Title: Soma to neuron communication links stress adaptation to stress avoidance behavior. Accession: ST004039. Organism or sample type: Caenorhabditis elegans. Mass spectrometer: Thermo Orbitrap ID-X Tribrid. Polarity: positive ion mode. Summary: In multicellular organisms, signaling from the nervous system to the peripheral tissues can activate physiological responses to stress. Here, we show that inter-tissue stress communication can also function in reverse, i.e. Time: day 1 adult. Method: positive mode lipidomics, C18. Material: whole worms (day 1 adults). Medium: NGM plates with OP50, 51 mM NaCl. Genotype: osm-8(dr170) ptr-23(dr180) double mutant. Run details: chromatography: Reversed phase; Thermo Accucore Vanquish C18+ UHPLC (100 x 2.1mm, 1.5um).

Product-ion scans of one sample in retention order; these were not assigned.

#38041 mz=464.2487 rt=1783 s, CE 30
Strong (over 30%): 80.983	83.986	97.064	99.044	101.060	113.059	220.114	240.031	449.478

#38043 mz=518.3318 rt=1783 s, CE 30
Strong (over 30%): 68.499	88.112	89.522	99.044	128.437	305.327

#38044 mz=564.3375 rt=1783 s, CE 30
Strong (over 30%): 70.094	84.069	88.112	128.917	150.978	358.411	458.491

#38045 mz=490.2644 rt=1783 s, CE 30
Strong (over 30%): 59.060	88.112
Medium (10 to 30%): 123.080	376.651

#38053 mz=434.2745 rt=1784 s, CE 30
Strong (over 30%): 59.060	74.091	74.096	88.112	123.081	137.073	169.085	242.823

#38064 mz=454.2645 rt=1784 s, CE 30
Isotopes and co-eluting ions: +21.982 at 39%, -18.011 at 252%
Strong (over 30%): 65.231	75.889	78.349	124.680	199.031

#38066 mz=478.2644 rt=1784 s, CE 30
Strong (over 30%): 61.083	88.112	99.044	111.081	283.794	341.102	361.109

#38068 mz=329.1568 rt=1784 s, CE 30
Strong (over 30%): 56.363	65.993	83.852	87.442	144.723	193.439	309.161

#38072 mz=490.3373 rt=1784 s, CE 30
Strong (over 30%): 74.097	86.098	88.112	132.134	260.241	338.402

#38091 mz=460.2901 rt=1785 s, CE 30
Strong (over 30%): 59.060	71.983	88.112	119.085	195.811	447.972

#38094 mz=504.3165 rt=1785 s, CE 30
Strong (over 30%): 77.980	88.112	123.080	320.769	359.085

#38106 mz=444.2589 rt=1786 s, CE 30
Strong (over 30%): 88.112	121.100	240.193	253.254	286.227	382.454	437.033

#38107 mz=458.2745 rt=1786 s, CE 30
Strong (over 30%): 52.417	55.416	69.290	88.112	102.128

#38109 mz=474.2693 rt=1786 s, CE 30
Strong (over 30%): 59.061	74.096	88.112	123.080	141.916	264.154	361.865

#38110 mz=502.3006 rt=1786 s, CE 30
Strong (over 30%): 88.112	110.021	173.043	413.234

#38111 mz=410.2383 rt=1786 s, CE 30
Strong (over 30%): 50.053	54.948	72.003	81.960	88.112	94.092	112.093	152.071	163.903	163.979	164.888	165.823	180.222	211.263	222.801	254.038	290.122	297.224

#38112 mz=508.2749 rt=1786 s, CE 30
Strong (over 30%): 88.112	97.065	122.977	321.368	363.812	443.485

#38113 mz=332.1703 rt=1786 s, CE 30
Strong (over 30%): 88.112	169.086	197.261	281.135

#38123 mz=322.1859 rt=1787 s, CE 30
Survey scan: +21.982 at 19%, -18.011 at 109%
Strong (over 30%): 56.276	57.033	58.387	59.485	61.450	80.624	115.382	132.087	169.185	209.648

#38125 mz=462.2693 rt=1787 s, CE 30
Strong (over 30%): 71.936	88.112	99.044	113.060	123.081	163.798	169.088	305.131
Medium (10 to 30%): 113.905	125.059	166.172	195.924

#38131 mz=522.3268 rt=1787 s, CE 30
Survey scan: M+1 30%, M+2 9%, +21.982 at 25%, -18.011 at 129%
Strong (over 30%): 97.065	99.044	115.076	132.913

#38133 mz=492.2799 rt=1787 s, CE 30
Strong (over 30%): 59.061	74.096	80.894	99.044

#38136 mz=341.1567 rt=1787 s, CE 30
Strong (over 30%): 56.065	176.043	196.185	341.154

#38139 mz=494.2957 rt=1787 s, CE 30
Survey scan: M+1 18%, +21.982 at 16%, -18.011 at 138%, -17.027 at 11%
Strong (over 30%): 57.118	99.044	112.721	136.205

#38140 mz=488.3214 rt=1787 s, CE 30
Strong (over 30%): 75.890	88.112	98.081	462.814

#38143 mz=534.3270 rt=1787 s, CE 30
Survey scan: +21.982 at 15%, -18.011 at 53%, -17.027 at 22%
Strong (over 30%): 198.296	285.166	372.455	430.516

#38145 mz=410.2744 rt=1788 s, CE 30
Strong (over 30%): 52.609	57.061	64.894	70.574	70.883	95.720	230.316

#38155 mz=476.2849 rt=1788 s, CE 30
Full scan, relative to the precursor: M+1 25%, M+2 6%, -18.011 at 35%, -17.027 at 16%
Strong (over 30%): 88.112	111.080	113.059	358.933	366.290	366.354	378.192

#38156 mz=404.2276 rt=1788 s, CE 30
Strong (over 30%): 59.060	65.908	83.878	88.112	99.044	101.925	109.101	123.081

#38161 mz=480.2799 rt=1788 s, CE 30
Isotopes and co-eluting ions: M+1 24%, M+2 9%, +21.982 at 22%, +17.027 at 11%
Strong (over 30%): 115.075	187.182	372.821	474.026
